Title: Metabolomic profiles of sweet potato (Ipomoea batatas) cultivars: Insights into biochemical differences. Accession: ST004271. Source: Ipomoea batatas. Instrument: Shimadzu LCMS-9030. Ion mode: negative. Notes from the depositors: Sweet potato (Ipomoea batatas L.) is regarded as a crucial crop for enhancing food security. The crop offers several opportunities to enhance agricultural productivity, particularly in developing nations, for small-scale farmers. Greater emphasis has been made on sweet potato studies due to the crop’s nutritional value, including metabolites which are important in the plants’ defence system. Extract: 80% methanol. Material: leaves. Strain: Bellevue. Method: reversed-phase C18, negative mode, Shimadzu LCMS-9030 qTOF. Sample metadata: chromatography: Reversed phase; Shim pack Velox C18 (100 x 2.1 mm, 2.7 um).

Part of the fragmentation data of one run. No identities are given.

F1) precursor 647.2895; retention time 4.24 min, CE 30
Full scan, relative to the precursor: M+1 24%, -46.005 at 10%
[113.0242,17]
[161.0246,33]
[179.0577,11]
[561.2904,27]
[603.2809,100]

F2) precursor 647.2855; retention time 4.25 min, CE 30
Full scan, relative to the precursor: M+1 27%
[119.0330,24]
[161.0242,56]
[179.0336,24]
[561.2911,39]
[603.2840,100]

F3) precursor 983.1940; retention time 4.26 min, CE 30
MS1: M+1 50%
[329.0668,22]
[409.0252,100]

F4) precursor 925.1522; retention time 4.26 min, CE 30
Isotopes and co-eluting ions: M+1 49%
[329.0667,21]
[409.0246,100]

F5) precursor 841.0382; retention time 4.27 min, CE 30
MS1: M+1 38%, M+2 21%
[314.0435,5]
[329.0672,69]
[409.0239,100]
[431.0059,44]

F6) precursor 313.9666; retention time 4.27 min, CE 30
[199.0383,8]
[227.0368,9]
[243.0291,12]
[271.0248,100]
[299.0194,38]

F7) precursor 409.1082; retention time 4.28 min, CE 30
[271.0249,11]
[299.0200,61]
[314.0436,100]
[329.0672,8]

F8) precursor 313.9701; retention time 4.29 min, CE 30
[199.0400,14]
[227.0348,9]
[242.0235,5]
[243.0291,7]
[271.0247,100]
[271.9280,5]
[299.0200,25]

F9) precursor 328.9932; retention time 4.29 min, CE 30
[199.0412,5]
[201.0202,4]
[227.0356,8]
[271.0253,66]
[299.0195,100]
[314.0441,11]

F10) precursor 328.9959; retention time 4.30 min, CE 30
[199.0404,6]
[243.0309,9]
[271.0259,79]
[299.0202,100]
[314.0450,8]

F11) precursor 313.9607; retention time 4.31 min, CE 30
[171.0448,6]
[199.0415,11]
[227.0327,6]
[242.0244,6]
[243.0288,10]
[270.0226,6]
[271.0248,100]
[299.0211,38]

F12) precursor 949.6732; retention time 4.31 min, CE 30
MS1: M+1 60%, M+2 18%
[903.6679,100]
[949.6724,17]

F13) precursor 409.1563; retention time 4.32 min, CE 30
[271.0251,12]
[299.0200,64]
[314.0436,100]
[329.0670,8]

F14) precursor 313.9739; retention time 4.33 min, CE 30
[171.0439,9]
[199.0394,9]
[227.0350,15]
[243.0277,5]
[271.0249,100]
[299.0190,25]

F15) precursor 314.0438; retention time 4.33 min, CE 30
[199.0387,12]
[227.0352,7]
[243.0314,10]
[271.0243,100]
[299.0216,31]

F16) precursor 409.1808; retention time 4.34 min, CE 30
[271.0250,13]
[299.0199,65]
[314.0435,100]
[329.0668,8]

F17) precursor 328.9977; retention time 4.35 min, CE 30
[243.0307,6]
[271.0250,75]
[299.0195,100]
[314.0439,15]

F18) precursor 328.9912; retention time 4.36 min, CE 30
[271.0244,72]
[299.0206,100]
[314.0456,7]

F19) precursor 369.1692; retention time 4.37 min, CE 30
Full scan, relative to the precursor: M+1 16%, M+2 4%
[155.1439,8]
[183.1395,4]
[201.1495,100]

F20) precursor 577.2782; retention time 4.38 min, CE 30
[113.0220,8]
[131.0342,7]
[149.0449,30]
[161.0242,100]
[161.0445,5]
[179.0352,44]
[191.0550,25]
[409.0279,10]
[531.2801,38]

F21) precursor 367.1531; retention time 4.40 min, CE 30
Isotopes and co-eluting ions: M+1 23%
[110.9845,5]
[199.1340,100]

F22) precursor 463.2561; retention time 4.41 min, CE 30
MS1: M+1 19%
[300.0289,100]

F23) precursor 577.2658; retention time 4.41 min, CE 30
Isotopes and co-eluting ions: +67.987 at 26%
[101.0231,6]
[131.0349,6]
[149.0450,9]
[161.0241,100]
[177.0546,5]
[179.0363,13]
[191.0563,9]
[399.2380,7]
[531.2824,24]
[577.2677,59]

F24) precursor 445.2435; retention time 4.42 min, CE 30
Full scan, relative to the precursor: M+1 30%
[161.0247,100]

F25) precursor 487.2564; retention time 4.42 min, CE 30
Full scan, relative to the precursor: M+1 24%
[161.0248,100]

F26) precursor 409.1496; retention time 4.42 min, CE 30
[271.0250,9]
[299.0201,56]
[314.0435,100]
[329.0669,8]

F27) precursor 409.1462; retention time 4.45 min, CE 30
[271.0245,9]
[299.0200,52]
[314.0435,100]
[329.0666,8]

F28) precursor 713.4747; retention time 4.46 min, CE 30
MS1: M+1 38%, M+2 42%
[713.4753,100]

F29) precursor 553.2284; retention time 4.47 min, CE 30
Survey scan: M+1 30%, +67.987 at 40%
[113.0242,23]
[127.0013,100]
[139.0013,22]
[161.0439,36]

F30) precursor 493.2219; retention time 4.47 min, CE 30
[133.0280,18]
[161.0246,92]
[161.0449,21]
[180.0665,100]
[181.0706,26]
[276.8446,7]
[331.2111,26]
[387.2613,12]

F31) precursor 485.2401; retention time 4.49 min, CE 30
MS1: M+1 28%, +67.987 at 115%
[113.0244,100]

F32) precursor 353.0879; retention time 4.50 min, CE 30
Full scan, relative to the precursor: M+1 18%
[191.0565,100]

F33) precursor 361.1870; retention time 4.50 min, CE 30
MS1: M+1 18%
[319.6982,100]

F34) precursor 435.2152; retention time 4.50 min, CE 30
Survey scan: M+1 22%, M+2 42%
[194.4144,100]

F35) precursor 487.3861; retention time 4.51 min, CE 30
[111.4657,35]
[161.0233,100]
[161.7375,87]

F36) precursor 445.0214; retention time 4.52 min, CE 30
[424.6654,100]

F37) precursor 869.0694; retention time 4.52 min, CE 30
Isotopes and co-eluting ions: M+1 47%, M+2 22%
[328.0203,5]
[343.0820,49]
[423.0392,100]
[445.0142,13]
[445.0255,14]

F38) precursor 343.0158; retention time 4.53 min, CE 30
[270.0182,27]
[313.0350,100]

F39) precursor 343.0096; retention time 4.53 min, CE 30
[270.0148,25]
[313.0354,100]

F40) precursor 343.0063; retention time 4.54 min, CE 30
[242.0227,20]
[270.0147,17]
[313.0361,100]

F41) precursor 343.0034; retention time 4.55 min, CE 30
[242.0220,44]
[270.0158,30]
[285.0388,45]
[313.0376,100]

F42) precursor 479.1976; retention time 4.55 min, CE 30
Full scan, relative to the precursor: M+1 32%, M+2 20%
[159.0312,6]
[177.0403,23]
[213.0086,6]
[256.9962,33]
[479.1975,100]

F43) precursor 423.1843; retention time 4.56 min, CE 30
[285.0402,5]
[313.0358,78]
[328.0591,100]
[328.1725,5]
[343.0827,27]

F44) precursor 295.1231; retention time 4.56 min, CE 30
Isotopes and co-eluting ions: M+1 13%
[215.1660,100]

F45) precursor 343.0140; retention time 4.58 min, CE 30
[313.0352,100]

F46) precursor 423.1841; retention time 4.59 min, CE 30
[285.0408,4]
[313.0357,75]
[328.0592,100]
[343.0828,24]

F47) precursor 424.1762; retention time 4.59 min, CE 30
[286.0446,5]
[313.0355,13]
[314.0392,75]
[328.0590,10]
[329.0625,100]
[344.0866,31]

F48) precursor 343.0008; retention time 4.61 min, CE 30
[313.0312,100]

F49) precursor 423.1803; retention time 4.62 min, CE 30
[285.0411,5]
[313.0358,73]
[328.0592,100]
[328.1709,5]
[343.0828,24]

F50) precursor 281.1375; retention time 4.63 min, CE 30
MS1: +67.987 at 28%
[183.1382,100]
[213.1482,81]

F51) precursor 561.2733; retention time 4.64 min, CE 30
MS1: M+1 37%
[161.0246,100]
[561.2708,73]

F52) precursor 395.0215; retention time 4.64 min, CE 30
[165.0199,40]
[255.0329,21]
[283.0256,100]
[285.0303,45]
[298.0490,90]
[300.0281,32]
[300.0547,63]
[313.0720,48]
[315.0526,24]

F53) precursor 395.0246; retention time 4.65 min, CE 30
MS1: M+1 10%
[121.0288,9]
[165.0202,22]
[175.0674,8]
[283.0241,55]
[284.0302,9]
[285.0305,32]
[298.0479,100]
[300.0265,28]
[300.0546,70]
[313.0746,17]
[315.0504,9]
[315.0745,9]

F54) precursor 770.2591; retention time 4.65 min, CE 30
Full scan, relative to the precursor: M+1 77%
[706.2086,18]
[739.2314,11]
[770.2592,100]

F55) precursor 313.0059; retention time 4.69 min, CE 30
[127.9679,20]
[255.0293,38]
[283.0234,100]

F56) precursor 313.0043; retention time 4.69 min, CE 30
[255.0304,27]
[255.5310,18]
[283.0260,100]

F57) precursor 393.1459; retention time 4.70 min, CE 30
[255.0302,13]
[283.0250,68]
[298.0484,100]
[313.0718,24]

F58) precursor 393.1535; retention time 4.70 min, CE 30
[255.0301,12]
[283.0250,68]
[298.0486,100]
[313.0717,24]

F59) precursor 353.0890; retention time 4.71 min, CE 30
[191.0573,100]

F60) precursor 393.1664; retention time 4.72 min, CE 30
[255.0298,13]
[283.0249,70]
[298.0489,100]
[313.0719,25]
